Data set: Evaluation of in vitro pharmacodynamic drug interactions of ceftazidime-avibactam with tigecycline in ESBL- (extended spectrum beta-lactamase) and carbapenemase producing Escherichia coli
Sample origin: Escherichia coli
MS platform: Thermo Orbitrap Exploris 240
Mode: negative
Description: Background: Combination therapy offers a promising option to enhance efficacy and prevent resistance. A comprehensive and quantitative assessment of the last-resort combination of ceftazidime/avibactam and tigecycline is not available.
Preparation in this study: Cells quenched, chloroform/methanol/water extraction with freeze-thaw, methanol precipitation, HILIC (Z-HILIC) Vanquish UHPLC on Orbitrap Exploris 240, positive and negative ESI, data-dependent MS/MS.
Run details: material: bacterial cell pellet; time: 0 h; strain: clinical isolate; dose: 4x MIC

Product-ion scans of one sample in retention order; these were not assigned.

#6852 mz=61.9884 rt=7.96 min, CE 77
45.9935;6.3,61.9885;100.0

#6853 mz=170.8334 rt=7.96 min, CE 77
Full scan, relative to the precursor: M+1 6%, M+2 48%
44.7159;1.8,85.4139;2.1,116.6678;1.9,128.8999;2.2,170.8336;100.0

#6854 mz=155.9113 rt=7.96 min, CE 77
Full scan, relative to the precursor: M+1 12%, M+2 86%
61.9885;100.0,155.9114;45.8

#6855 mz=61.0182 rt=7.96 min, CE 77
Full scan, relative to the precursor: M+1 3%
61.0182;100.0

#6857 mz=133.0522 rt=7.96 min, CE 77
43.0691;6.8,52.9359;6.7,133.0521;100.0

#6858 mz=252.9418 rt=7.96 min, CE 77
69.9742;25.6,198.9553;100.0,209.1546;37.3

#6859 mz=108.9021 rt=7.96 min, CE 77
46.1361;20.3,48.6976;19.8,48.8544;22.1,57.4088;20.9,64.5986;19.8,108.9020;100.0

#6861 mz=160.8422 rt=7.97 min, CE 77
61.9885;3.0,81.0252;1.0,116.9278;1.2,160.8424;100.0

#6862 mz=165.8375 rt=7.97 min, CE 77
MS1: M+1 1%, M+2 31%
165.8376;100.0

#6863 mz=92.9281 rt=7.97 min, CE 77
40.8613;4.4,45.8139;4.0,50.4222;3.6,51.8111;3.8,65.5979;3.3,67.9905;3.6,75.2226;3.6,92.9282;100.0

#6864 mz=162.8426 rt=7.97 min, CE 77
49.3303;1.3,50.4660;1.3,51.1160;1.3,54.2451;1.4,162.8400;100.0

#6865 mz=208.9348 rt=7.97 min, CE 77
61.9886;100.0,63.1991;62.5,91.7321;62.3,110.9722;66.2,147.4929;65.7

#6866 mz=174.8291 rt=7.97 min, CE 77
61.6975;5.4,89.4332;4.8,141.7240;5.2,164.1438;5.6,174.8282;100.0

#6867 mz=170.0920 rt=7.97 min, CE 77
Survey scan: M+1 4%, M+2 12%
72.0092;31.4,132.8688;20.4,134.8659;58.0,153.0656;100.0,170.0924;50.1

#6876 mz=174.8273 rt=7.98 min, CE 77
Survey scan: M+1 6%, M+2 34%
41.3138;3.9,43.3016;4.2,47.0688;4.2,61.2314;4.4,67.7359;4.2,81.2913;3.9,85.5606;3.8,122.1859;3.8,132.1080;4.2,174.8281;100.0

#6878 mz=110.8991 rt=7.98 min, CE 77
40.9245;8.1,41.9986;100.0,56.0062;11.3,110.8994;62.2

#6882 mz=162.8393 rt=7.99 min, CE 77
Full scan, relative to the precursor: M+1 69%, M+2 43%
41.7516;1.3,53.6790;1.3,55.5583;1.2,116.5346;1.3,162.8400;100.0

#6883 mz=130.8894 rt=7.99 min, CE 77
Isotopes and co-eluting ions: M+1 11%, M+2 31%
59.0140;0.8,87.0452;8.9,113.0249;0.8,130.8895;100.0

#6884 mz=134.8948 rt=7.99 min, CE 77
52.0350;0.8,65.0147;1.3,92.0254;2.9,99.9260;12.3,134.8949;100.0

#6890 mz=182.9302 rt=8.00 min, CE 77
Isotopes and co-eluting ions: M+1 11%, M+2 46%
61.9884;100.0,182.9302;30.1

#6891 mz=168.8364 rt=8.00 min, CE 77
45.3194;1.9,45.6907;1.7,53.0805;2.0,84.1383;1.7,126.9034;2.0,168.8364;100.0

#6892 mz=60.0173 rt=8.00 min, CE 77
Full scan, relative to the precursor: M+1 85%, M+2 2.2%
60.0173;100.0

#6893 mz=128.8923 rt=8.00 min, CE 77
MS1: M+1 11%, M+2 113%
94.9540;1.8,128.8923;100.0

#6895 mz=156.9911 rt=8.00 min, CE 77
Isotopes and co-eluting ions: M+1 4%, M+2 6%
59.0139;100.0,61.9884;28.0

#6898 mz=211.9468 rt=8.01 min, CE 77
61.9884;100.0,63.9928;3.8,211.9471;12.4

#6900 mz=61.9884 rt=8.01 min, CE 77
45.9935;6.3,61.9884;100.0

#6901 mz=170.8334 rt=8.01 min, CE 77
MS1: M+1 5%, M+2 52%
43.0293;1.7,108.4485;1.7,119.4979;1.9,138.7288;1.8,170.8335;100.0

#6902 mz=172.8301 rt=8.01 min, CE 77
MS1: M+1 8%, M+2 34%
76.9705;2.0,99.0463;2.0,111.0817;12.5,154.9470;4.1,172.8305;100.0

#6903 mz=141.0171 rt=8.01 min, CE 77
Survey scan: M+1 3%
59.0139;100.0

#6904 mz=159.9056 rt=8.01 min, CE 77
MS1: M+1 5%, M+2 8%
43.5326;4.4,45.3313;4.2,61.9884;100.0,74.7567;4.4,81.6045;4.7,86.4823;4.6,119.7419;4.9,120.3141;4.1,159.9057;30.2

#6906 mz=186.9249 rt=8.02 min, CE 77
61.9884;100.0,63.9929;17.6,125.0970;54.1,186.9254;31.4

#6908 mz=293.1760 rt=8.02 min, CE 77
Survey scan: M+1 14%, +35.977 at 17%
192.1152;9.2,220.1467;47.2,221.1548;100.0,236.1055;45.8

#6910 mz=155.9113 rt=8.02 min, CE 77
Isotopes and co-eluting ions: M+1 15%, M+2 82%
51.9127;43.8,59.0138;91.7,61.9886;100.0,155.9119;60.7

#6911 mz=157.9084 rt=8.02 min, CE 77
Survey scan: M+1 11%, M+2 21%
43.0060;9.5,59.0139;92.6,60.0174;100.0,133.0264;10.4

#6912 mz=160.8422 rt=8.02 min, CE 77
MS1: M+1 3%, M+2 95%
79.3864;83.1,95.6417;88.6,119.0730;100.0

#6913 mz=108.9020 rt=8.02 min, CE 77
40.5020;7.4,66.1329;8.0,76.7116;9.7,86.8887;8.4,103.6755;8.9,108.9022;100.0

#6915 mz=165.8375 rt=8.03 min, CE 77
41.6219;90.3,111.9249;100.0,114.0675;82.3,151.1651;85.4,152.6304;85.3

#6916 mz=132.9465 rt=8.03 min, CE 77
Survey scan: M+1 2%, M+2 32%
45.5983;11.9,46.3356;10.7,52.3203;13.2,59.0139;100.0,91.4858;10.1,101.4201;11.0

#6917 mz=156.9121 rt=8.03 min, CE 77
59.0139;100.0

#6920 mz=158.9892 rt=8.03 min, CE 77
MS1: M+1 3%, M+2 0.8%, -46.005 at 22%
59.0139;100.0,61.0183;4.6

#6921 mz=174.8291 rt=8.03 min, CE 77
59.0138;100.0,75.7978;64.4,84.3722;67.1,89.1495;78.2,92.5815;66.7

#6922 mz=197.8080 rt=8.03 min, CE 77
69.3474;86.4,70.2290;94.7,91.7869;89.8,109.3223;86.9,114.0357;94.3,153.9281;100.0,180.2833;98.5

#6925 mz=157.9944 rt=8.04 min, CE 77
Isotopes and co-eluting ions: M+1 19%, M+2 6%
59.0139;98.6,60.0173;100.0,87.0064;3.5,151.0712;3.8

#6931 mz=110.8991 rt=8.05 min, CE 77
41.9986;100.0,69.0123;8.9,110.8995;60.4

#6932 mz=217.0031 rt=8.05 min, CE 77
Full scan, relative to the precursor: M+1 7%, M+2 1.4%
59.0139;100.0,174.9927;29.6,217.0035;5.1

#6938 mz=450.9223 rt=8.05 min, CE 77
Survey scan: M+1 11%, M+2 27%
59.0139;100.0,156.9910;43.3

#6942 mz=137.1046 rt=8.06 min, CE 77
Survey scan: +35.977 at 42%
57.9384;5.6,71.0102;6.0,93.0346;6.4,137.1046;100.0

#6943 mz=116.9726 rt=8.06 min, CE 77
73.0296;100.0,99.0089;8.8

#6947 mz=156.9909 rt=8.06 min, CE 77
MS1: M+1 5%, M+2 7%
59.0139;100.0

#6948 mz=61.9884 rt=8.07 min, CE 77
45.9935;7.9,61.9884;100.0

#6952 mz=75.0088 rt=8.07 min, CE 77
66.8584;5.4,75.0089;100.0

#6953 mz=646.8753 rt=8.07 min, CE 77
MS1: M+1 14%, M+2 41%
156.9910;100.0,595.3610;3.0

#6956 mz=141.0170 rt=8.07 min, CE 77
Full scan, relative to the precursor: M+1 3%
59.0139;100.0

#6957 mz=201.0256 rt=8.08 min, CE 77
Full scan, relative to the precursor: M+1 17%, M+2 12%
59.0139;100.0,157.0361;5.6,201.0268;6.5

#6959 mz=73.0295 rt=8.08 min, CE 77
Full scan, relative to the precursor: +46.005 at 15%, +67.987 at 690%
73.0296;100.0

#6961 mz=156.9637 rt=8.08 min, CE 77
59.0139;100.0

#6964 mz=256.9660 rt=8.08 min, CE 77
59.0139;100.0,60.5589;4.2,125.0999;4.2,197.2483;3.8

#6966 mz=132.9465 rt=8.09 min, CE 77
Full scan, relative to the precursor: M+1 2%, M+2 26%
59.0139;100.0,127.9070;3.9

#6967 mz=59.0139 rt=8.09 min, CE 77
59.0140;100.0

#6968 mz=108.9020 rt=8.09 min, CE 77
60.7666;18.2,61.2075;17.6,64.4177;17.4,66.6460;19.3,94.0847;16.1,108.9021;100.0

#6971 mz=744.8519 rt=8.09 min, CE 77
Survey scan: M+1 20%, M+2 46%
153.8571;3.4,156.9910;100.0,157.0456;4.3,527.9593;3.5

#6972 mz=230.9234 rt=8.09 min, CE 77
50.1325;78.3,59.0141;100.0,59.1949;77.7,94.8161;85.7,225.5386;93.8

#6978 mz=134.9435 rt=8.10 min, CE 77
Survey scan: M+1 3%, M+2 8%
59.0139;100.0,65.0144;16.3,72.0116;15.2,92.0258;32.5
